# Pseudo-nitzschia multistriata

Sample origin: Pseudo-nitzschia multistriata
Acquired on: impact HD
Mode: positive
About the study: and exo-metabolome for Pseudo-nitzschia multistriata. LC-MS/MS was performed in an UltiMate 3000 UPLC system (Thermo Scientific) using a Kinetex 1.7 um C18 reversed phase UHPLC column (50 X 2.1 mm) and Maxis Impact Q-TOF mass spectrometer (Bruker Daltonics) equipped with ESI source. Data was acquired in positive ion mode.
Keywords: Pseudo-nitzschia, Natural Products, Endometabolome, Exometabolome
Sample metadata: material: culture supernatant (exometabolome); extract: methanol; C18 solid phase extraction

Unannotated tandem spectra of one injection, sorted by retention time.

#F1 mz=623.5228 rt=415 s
small: 123.005 125.954 167.969 268.245 269.916 274.918 289.932 290.912 296.278 297.281 329.947 331.941 333.941 351.950 353.941 379.270 393.960 413.964 414.971 415.964 437.317 457.980 475.989 493.998 495.999 541.012 561.486 620.496 621.362 621.411 | medium: 455.981 477.981 558.011 621.508 | large: 540.003 623.522

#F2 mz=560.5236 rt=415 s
small: 297.264 | medium: 241.193 270.232 | large: 269.229

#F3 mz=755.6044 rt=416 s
small: 255.214 256.216 283.246 284.249 | large: 755.604

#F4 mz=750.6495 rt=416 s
small: 89.015 133.051 | medium: 256.215 284.249 750.650 | large: 255.212 283.246

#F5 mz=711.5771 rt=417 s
small: 284.251 296.280 495.263 551.327 552.330 607.390 677.564 708.583 709.473 | medium: 709.565 | large: 711.577

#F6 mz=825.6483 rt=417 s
small: 124.050 131.035 133.045 166.068 167.079 175.104 181.054 251.102 255.105 255.214 281.228 282.233 309.152 337.297 443.285 543.274 543.400 654.423 655.426 656.441 669.487 670.502 822.478 822.595 822.677 823.455 823.619 823.673 | medium: 165.083 | large: 825.648

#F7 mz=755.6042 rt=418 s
small: 255.211 256.217 283.245 284.249 | large: 755.604

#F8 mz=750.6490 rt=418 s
small: 88.069 89.015 133.049 285.255 | medium: 256.215 284.249 750.647 | large: 255.212 283.246

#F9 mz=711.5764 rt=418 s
small: 95.042 123.004 137.023 175.105 181.054 195.074 197.201 255.098 255.216 257.215 265.093 284.249 291.149 293.109 295.145 323.133 329.148 351.277 367.194 383.198 386.175 421.199 495.256 551.328 552.350 607.385 608.384 664.464 675.546 677.567 678.576 708.585 709.323 709.477 | large: 709.562 711.576

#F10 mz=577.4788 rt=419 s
small: 89.014 102.089 123.007 123.042 179.077 181.053 193.059 195.040 197.049 200.078 209.054 211.067 219.111 223.071 237.090 254.226 277.123 281.228 282.260 293.115 307.131 314.149 319.132 322.897 323.128 337.114 349.113 459.225 501.390 574.542 575.307 575.350 575.409 575.476 | large: 577.478

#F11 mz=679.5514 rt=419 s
medium: 111.079 123.004 124.013 135.043 137.022 149.099 197.053 211.066 235.113 237.088 253.123 267.109 296.280 307.173 339.119 370.292 375.149 381.181 437.204 440.199 497.274 643.535 664.467 665.476 | large: 439.194 495.263 496.266 551.326 552.328 607.388 608.395 663.449 676.554 677.370 677.482 677.567

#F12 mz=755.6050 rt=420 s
small: 123.004 255.214 256.215 284.251 322.294 752.620 753.534 753.612 | large: 755.605

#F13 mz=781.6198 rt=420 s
small: 89.016 116.107 118.084 123.062 124.049 237.091 281.230 282.233 310.273 337.297 338.301 551.326 607.387 625.462 639.483 778.603 778.658 779.606 | medium: 122.059 | large: 781.620

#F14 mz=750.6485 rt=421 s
small: 97.022 123.002 195.096 211.064 309.266 405.295 425.203 | medium: 89.070 99.003 133.051 177.086 181.059 193.056 197.054 235.105 239.101 255.101 256.214 258.229 267.102 284.250 285.265 297.116 311.128 385.164 387.195 388.258 495.264 747.466 748.583 748.624 | large: 88.068 255.211 283.248 747.585 750.649

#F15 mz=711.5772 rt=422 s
small: 709.563 | large: 711.578

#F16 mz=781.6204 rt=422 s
small: 118.084 124.051 281.230 282.234 309.259 337.295 625.472 779.636 | medium: 122.059 | large: 781.621

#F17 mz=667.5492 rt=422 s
small: 283.247 284.245 296.278 495.259 496.265 497.273 552.329 608.395 664.563 665.451 665.533 | large: 667.549

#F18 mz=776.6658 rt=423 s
small: 133.049 237.089 325.262 337.297 773.591 774.597 | medium: 282.233 310.268 776.665 | large: 281.230 309.263

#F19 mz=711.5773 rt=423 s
small: 255.211 | large: 711.577

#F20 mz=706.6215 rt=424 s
medium: 256.216 284.249 706.621 | large: 255.212 283.246

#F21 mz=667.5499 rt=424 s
small: 255.215 256.213 296.278 495.267 496.261 552.332 664.553 665.458 665.538 | large: 667.549

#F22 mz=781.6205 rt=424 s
small: 116.105 118.048 118.084 121.051 123.062 124.050 165.022 181.055 273.161 281.128 281.230 282.238 283.242 295.138 313.147 351.164 387.192 395.200 415.266 421.148 423.314 425.210 495.270 551.327 607.385 625.466 653.484 663.462 778.428 778.583 778.626 779.422 779.533 779.608 | large: 122.059 781.620

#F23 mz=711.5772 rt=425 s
small: 256.216 | large: 711.577

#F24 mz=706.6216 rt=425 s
small: 227.178 257.220 | medium: 256.215 284.248 706.620 | large: 255.212 283.246

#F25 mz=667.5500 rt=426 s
small: 255.209 296.280 297.279 495.259 496.265 497.271 552.332 608.391 664.448 664.557 665.445 665.537 | large: 667.549

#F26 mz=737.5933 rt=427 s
small: 281.231 282.233 337.297 338.301 471.324 595.457 735.553 | large: 737.593

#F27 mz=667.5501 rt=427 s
small: 123.003 193.056 209.051 233.133 255.208 256.214 284.250 295.137 296.278 323.134 324.312 440.199 495.256 496.264 497.270 552.326 608.399 664.457 664.547 665.456 | medium: 665.537 | large: 667.549

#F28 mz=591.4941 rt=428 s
small: 116.069 121.026 122.057 123.003 133.027 137.020 138.102 142.905 165.063 179.044 181.060 193.054 195.073 195.112 197.051 239.071 249.098 251.106 281.113 283.099 295.134 310.291 311.149 312.133 323.137 337.258 367.136 513.403 565.924 588.460 588.512 588.552 589.308 589.424 589.474 | large: 591.495

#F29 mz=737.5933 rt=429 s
small: 281.229 282.232 337.296 471.322 735.585 | large: 737.594

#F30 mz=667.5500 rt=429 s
small: 296.280 665.530 | large: 667.550
